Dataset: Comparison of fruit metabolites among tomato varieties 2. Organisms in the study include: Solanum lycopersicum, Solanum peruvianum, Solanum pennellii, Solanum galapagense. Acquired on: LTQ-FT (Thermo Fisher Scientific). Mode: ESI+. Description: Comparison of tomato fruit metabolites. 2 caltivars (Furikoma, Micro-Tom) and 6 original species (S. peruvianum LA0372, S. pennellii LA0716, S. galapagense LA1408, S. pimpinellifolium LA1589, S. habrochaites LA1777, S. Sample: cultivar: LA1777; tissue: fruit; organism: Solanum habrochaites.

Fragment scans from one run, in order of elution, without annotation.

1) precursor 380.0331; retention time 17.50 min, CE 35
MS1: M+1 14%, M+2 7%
> 311.9287 100

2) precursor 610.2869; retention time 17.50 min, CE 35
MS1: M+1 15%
> 195.0412 15;
> 366.2626 16;
> 368.2826 6;
> 369.2986 9;
> 397.2471 53;
> 398.2219 100;
> 404.1957 12;
> 430.0087 11;
> 436.1804 7;
> 437.2162 15;
> 448.0773 94;
> 449.1713 98;
> 578.2912 33;
> 593.1014 7

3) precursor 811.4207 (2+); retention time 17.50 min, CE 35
> 666.2863 10;
> 679.9119 16;
> 680.5432 45;
> 722.8145 11;
> 728.0557 5;
> 736.3880 10;
> 737.0633 100;
> 788.3593 13;
> 788.9877 9;
> 793.6921 7;
> 1066.4777 5;
> 1164.5083 6;
> 1165.5751 18;
> 1222.5396 5

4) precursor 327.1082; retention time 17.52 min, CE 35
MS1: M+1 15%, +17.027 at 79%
> 133.1421 8;
> 165.0170 12;
> 175.0486 17;
> 215.1090 11;
> 229.2251 9;
> 251.0288 100;
> 271.2647 8;
> 283.0471 26;
> 284.1207 22;
> 292.3250 11;
> 309.1342 17;
> 311.0201 9;
> 311.7430 10;
> 318.3948 23

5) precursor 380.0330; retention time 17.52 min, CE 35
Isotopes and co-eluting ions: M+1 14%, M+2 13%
> 311.9315 100

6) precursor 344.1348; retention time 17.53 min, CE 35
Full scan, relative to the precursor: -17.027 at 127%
> 119.1290 2;
> 147.0637 73;
> 165.1233 100;
> 180.0769 10;
> 182.0198 8;
> 276.0556 2;
> 309.0660 13;
> 326.2276 1;
> 327.0338 3

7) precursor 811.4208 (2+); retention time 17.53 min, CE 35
> 666.5681 9;
> 680.2938 47;
> 681.0680 10;
> 722.8467 12;
> 736.9482 100;
> 738.0223 5;
> 788.3353 18;
> 789.0157 6;
> 793.6658 9;
> 802.0408 5;
> 1066.4651 8;
> 1164.5186 6;
> 1165.5088 17;
> 1222.5175 8

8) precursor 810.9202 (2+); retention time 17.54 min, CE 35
> 666.0811 12;
> 680.0566 50;
> 680.9482 5;
> 722.5485 13;
> 736.5343 100;
> 737.4664 11;
> 788.1152 22;
> 793.5896 8;
> 994.3882 4;
> 1065.4659 8;
> 1164.5120 17;
> 1165.5471 9;
> 1221.4910 7;
> 1222.6116 4

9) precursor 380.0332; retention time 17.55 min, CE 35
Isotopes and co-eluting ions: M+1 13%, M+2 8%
> 311.9840 100

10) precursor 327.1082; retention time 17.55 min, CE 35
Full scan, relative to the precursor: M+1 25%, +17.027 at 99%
> 133.0891 15;
> 165.1444 22;
> 175.0372 32;
> 215.1186 11;
> 229.2237 10;
> 233.1171 17;
> 250.9304 100;
> 269.3132 10;
> 283.1138 36;
> 284.0909 24;
> 309.1832 50;
> 311.9566 9;
> 318.3818 27;
> 319.2799 9

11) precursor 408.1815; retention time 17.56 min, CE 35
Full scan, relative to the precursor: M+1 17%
> 159.0626 2;
> 162.0340 11;
> 176.1339 2;
> 262.1324 29;
> 279.1166 100;
> 333.1743 7;
> 390.1932 3

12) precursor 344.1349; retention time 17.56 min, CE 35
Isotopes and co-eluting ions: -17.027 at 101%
> 118.9880 2;
> 147.1338 73;
> 165.0632 100;
> 180.0616 9;
> 181.9644 9;
> 276.0340 3;
> 279.7578 2;
> 307.9850 1;
> 309.0036 17;
> 326.2599 2;
> 327.1591 5;
> 328.2715 2

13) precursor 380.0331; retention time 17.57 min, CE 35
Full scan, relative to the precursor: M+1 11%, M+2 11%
> 311.9041 100

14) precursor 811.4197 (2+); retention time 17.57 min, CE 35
> 666.4549 9;
> 680.2385 37;
> 681.0623 12;
> 722.8522 9;
> 736.8857 100;
> 737.8550 4;
> 788.2809 12;
> 789.0211 7;
> 793.6157 10;
> 1066.4584 6;
> 1164.5264 6;
> 1165.5295 15;
> 1166.5447 5;
> 1222.5632 7

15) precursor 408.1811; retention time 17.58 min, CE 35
> 159.1444 2;
> 162.0648 14;
> 176.1457 1;
> 262.0406 38;
> 279.0457 100;
> 333.1881 8;
> 390.1856 4;
> 398.9662 1

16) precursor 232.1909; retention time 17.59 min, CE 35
> 161.2191 1;
> 196.1922 3;
> 214.1822 100

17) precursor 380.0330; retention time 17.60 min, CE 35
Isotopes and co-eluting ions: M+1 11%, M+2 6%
> 311.9490 100

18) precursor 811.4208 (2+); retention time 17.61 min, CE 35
> 666.2186 12;
> 680.3080 51;
> 681.0297 13;
> 722.9514 15;
> 728.1896 6;
> 736.8273 100;
> 737.5209 22;
> 788.5637 19;
> 793.9391 7;
> 1066.5396 8;
> 1164.4460 7;
> 1165.4955 21;
> 1166.5032 6;
> 1222.5724 9

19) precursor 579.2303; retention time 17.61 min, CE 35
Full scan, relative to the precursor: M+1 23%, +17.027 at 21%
> 195.1101 17;
> 335.2664 12;
> 367.2938 100;
> 387.2726 6;
> 417.1376 13;
> 448.2514 8;
> 543.1085 12;
> 547.3077 41;
> 549.8716 21;
> 556.4554 6;
> 561.1584 39;
> 562.6977 5;
> 563.5198 12;
> 570.0297 35

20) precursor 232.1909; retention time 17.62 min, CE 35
> 161.1215 1;
> 196.2603 3;
> 214.1950 100

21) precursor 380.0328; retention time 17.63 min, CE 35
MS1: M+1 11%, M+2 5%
> 311.9278 100

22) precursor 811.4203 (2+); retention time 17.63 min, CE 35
> 666.3594 7;
> 680.3380 57;
> 681.3536 6;
> 723.0651 13;
> 736.8157 100;
> 737.5945 25;
> 788.5260 27;
> 793.5821 9;
> 1065.4503 5;
> 1066.4890 6;
> 1164.6765 9;
> 1165.5417 15;
> 1166.4807 6;
> 1222.6144 8

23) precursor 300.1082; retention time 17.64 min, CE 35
> 120.1100 48;
> 138.0901 100;
> 180.1646 6;
> 238.1378 4;
> 240.1606 6;
> 246.0632 4;
> 254.9960 4;
> 264.2087 19;
> 269.7662 11;
> 272.1307 5;
> 282.1396 33;
> 282.9520 9;
> 291.3278 78;
> 292.0010 8

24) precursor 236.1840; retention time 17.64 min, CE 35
> 86.0944 100;
> 87.0811 61;
> 166.2097 3;
> 180.2146 1;
> 218.2499 1;
> 227.1619 16

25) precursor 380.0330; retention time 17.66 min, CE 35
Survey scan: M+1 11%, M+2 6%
> 311.9173 100

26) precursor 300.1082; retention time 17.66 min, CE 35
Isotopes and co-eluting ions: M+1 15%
> 120.1337 40;
> 123.0706 2;
> 138.0834 100;
> 180.0519 9;
> 186.1075 3;
> 228.0500 3;
> 254.1671 3;
> 264.1870 22;
> 272.0660 5;
> 279.0424 3;
> 282.1494 30;
> 283.0425 4;
> 285.1968 3;
> 291.2082 24

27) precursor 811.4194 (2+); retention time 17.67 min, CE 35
> 666.1650 15;
> 680.2215 48;
> 680.9568 16;
> 722.7371 11;
> 728.1573 6;
> 736.8414 100;
> 737.5099 30;
> 788.5378 24;
> 794.0405 8;
> 1066.4647 10;
> 1164.4598 9;
> 1165.5043 19;
> 1166.5564 6;
> 1222.4935 8

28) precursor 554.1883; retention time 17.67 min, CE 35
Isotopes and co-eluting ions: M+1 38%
> 163.1806 4;
> 182.1196 10;
> 200.1701 30;
> 337.0952 6;
> 344.1204 10;
> 362.1863 8;
> 380.0600 9;
> 449.1542 2;
> 490.1806 6;
> 492.3074 2;
> 508.2191 23;
> 518.1451 40;
> 536.1624 100;
> 537.2241 1

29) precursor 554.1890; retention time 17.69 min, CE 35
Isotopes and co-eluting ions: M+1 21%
> 163.0550 4;
> 172.1952 2;
> 182.1553 8;
> 200.2250 37;
> 337.1147 5;
> 344.2066 11;
> 362.1637 10;
> 380.1832 9;
> 474.0336 2;
> 490.2593 5;
> 492.2255 2;
> 508.1635 22;
> 518.1602 37;
> 536.1629 100

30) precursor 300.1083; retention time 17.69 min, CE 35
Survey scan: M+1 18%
> 120.1129 48;
> 138.0110 100;
> 174.1482 3;
> 180.0731 10;
> 193.2287 3;
> 202.1131 3;
> 244.0645 2;
> 256.1256 3;
> 264.1772 31;
> 270.7626 2;
> 282.0783 33;
> 283.1225 7;
> 291.1039 22;
> 291.8575 4

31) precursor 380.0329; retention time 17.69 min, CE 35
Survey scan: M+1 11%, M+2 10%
> 311.9433 100

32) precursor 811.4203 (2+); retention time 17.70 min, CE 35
> 666.2910 11;
> 680.2501 50;
> 680.9901 16;
> 722.9745 17;
> 728.0127 7;
> 736.7653 100;
> 737.4636 31;
> 788.2739 20;
> 793.5788 13;
> 1066.4698 10;
> 1164.5341 9;
> 1165.5649 20;
> 1166.5332 7;
> 1222.6001 7

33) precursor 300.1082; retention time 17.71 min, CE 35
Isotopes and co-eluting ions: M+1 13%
> 120.1408 42;
> 122.0923 4;
> 138.1729 100;
> 174.0339 4;
> 180.0369 7;
> 193.1835 3;
> 194.0835 2;
> 204.1051 3;
> 238.1674 5;
> 254.2819 4;
> 264.2847 28;
> 279.2596 2;
> 282.1169 37;
> 291.2070 25

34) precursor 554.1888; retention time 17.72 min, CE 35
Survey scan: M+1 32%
> 163.0918 5;
> 172.1944 2;
> 182.1852 11;
> 200.1233 32;
> 337.1342 4;
> 344.1160 14;
> 362.1077 8;
> 380.1658 7;
> 449.3510 1;
> 473.9741 2;
> 490.1450 6;
> 508.2392 23;
> 518.1817 37;
> 536.1647 100

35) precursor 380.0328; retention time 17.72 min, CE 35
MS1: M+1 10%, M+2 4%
> 311.8784 100

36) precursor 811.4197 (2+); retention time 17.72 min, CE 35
> 666.2754 18;
> 680.2141 53;
> 680.9868 14;
> 722.8050 11;
> 723.5009 6;
> 728.1340 9;
> 736.7620 100;
> 737.4877 42;
> 788.4948 24;
> 793.6747 12;
> 1066.5398 9;
> 1164.4263 11;
> 1165.4518 18;
> 1222.5535 8

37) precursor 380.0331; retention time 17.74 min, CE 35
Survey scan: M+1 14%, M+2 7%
> 311.9674 100

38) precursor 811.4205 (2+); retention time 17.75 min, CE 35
> 666.2574 13;
> 680.3847 58;
> 722.9638 14;
> 736.2931 13;
> 736.9824 100;
> 737.9511 6;
> 788.5184 19;
> 793.9258 5;
> 802.1336 6;
> 1066.4402 7;
> 1164.6409 9;
> 1165.5465 17;
> 1166.4606 7;
> 1222.4666 9

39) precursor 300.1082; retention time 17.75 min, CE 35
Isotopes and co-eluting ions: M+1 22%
> 120.0771 41;
> 138.1821 100;
> 178.2224 5;
> 189.1700 6;
> 211.0713 4;
> 243.7906 6;
> 254.1360 10;
> 256.3141 12;
> 264.1316 33;
> 272.0891 6;
> 273.0806 5;
> 282.2278 31;
> 291.1240 69;
> 292.0019 9

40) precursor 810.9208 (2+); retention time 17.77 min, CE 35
> 665.8004 20;
> 666.4901 15;
> 679.8092 50;
> 680.4517 49;
> 722.6527 23;
> 736.2650 96;
> 737.0104 100;
> 788.0385 31;
> 793.5611 17;
> 1065.4121 13;
> 1164.5010 30;
> 1165.4556 17;
> 1221.4702 13;
> 1222.4762 11

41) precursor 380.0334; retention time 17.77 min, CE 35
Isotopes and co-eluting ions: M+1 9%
> 311.9320 100

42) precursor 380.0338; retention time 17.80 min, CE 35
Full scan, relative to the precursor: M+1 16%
> 312.0284 100

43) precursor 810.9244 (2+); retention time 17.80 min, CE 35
> 666.0114 13;
> 680.0432 48;
> 680.8781 8;
> 722.3776 7;
> 723.1417 7;
> 736.5505 100;
> 737.3748 13;
> 788.0529 23;
> 793.1424 9;
> 793.9283 6;
> 1065.4243 7;
> 1164.5055 15;
> 1165.4507 12;
> 1221.4967 9

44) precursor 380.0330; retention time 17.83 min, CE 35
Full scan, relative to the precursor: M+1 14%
> 311.9049 100

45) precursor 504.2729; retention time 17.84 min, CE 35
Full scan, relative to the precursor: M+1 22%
> 153.1148 4;
> 165.1165 5;
> 221.1985 2;
> 222.1263 39;
> 236.1599 3;
> 252.1245 100;
> 266.1856 8;
> 283.1736 3;
> 292.2986 2;
> 293.2242 3;
> 310.2190 3;
> 340.2163 2;
> 486.2716 13;
> 487.3455 29

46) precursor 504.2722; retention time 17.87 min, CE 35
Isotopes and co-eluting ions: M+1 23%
> 153.1744 6;
> 165.1766 5;
> 222.0972 48;
> 236.2196 4;
> 252.1724 100;
> 253.1695 1;
> 266.2592 9;
> 283.2679 3;
> 293.2686 6;
> 310.2923 4;
> 323.2573 2;
> 340.3787 2;
> 486.3623 16;
> 487.3438 27

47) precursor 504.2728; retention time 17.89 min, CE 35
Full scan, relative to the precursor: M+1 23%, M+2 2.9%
> 153.1576 5;
> 165.1354 5;
> 222.0945 65;
> 236.1295 3;
> 252.1784 100;
> 266.2248 13;
> 283.2006 4;
> 293.3375 5;
> 310.2758 4;
> 322.0885 2;
> 323.2510 2;
> 340.3378 2;
> 486.2505 14;
> 487.2245 35

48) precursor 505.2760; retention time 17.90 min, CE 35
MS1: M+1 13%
> 153.1531 7;
> 165.1272 7;
> 166.0570 6;
> 222.1151 81;
> 223.0818 65;
> 252.1546 100;
> 253.1728 100;
> 266.2057 12;
> 267.2610 13;
> 284.2116 7;
> 293.3247 9;
> 294.3143 7;
> 487.2941 32;
> 488.3185 72

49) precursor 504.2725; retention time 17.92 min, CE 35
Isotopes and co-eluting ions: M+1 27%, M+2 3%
> 153.1485 6;
> 165.0627 7;
> 222.1096 84;
> 236.0460 3;
> 252.1795 100;
> 266.2584 14;
> 283.1745 6;
> 293.2625 7;
> 310.2090 3;
> 323.3102 2;
> 340.2757 2;
> 486.2619 14;
> 487.2770 39;
> 488.3271 2

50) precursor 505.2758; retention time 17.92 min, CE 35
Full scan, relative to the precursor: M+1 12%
> 153.1526 6;
> 165.0719 10;
> 222.1694 96;
> 223.1471 77;
> 236.2288 7;
> 252.1399 100;
> 253.2162 86;
> 266.0803 12;
> 267.0931 16;
> 283.3024 6;
> 293.1640 7;
> 294.1967 8;
> 487.2077 34;
> 488.2360 75

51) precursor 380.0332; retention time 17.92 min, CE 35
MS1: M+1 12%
> 311.9609 100

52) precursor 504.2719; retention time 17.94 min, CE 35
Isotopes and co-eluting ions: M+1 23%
> 153.1580 5;
> 165.1008 10;
> 195.1165 2;
> 222.0560 100;
> 236.2931 3;
> 252.1282 80;
> 266.1701 15;
> 283.2869 7;
> 293.2892 8;
> 310.3625 5;
> 323.2056 3;
> 340.3392 3;
> 486.3486 20;
> 487.2892 38

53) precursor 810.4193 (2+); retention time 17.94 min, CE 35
> 665.7861 9;
> 666.4525 10;
> 679.8111 45;
> 680.4979 42;
> 722.5461 30;
> 736.2858 100;
> 736.9804 88;
> 788.1224 33;
> 793.1489 17;
> 1065.4595 10;
> 1164.5371 27;
> 1165.5262 15;
> 1221.4537 11;
> 1222.4938 9

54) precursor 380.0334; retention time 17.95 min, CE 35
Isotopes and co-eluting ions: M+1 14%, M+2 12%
> 311.9684 100

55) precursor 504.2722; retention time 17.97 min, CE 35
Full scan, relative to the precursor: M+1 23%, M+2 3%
> 153.0541 5;
> 165.1319 7;
> 222.1714 100;
> 236.2483 4;
> 252.1384 95;
> 266.1494 17;
> 283.2020 5;
> 293.2492 5;
> 310.3053 2;
> 323.2855 2;
> 340.3416 5;
> 486.4127 25;
> 487.2352 40;
> 488.4151 2

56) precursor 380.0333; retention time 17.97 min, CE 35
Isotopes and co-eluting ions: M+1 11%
> 311.9714 100

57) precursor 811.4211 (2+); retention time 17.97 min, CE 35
> 666.5054 15;
> 679.9008 16;
> 680.5704 44;
> 722.7853 11;
> 736.7885 100;
> 737.4893 31;
> 788.5255 25;
> 793.7970 7;
> 802.1261 5;
> 1066.3918 8;
> 1164.6204 10;
> 1165.5754 17;
> 1166.4872 6;
> 1222.5751 8

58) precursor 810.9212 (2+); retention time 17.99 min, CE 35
> 666.0390 24;
> 679.8140 52;
> 680.4399 43;
> 722.6332 26;
> 736.3229 100;
> 736.9399 89;
> 788.0021 31;
> 793.0229 10;
> 793.7828 8;
> 1065.4583 12;
> 1164.5110 26;
> 1165.5571 15;
> 1221.5342 11;
> 1222.4963 9

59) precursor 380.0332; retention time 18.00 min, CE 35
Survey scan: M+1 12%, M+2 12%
> 311.8867 100

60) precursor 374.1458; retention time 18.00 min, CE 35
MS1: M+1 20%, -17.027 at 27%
> 145.0569 2;
> 177.0599 47;
> 180.0241 4;
> 195.0183 100;
> 211.9828 6;
> 339.1894 3;
> 356.2806 1
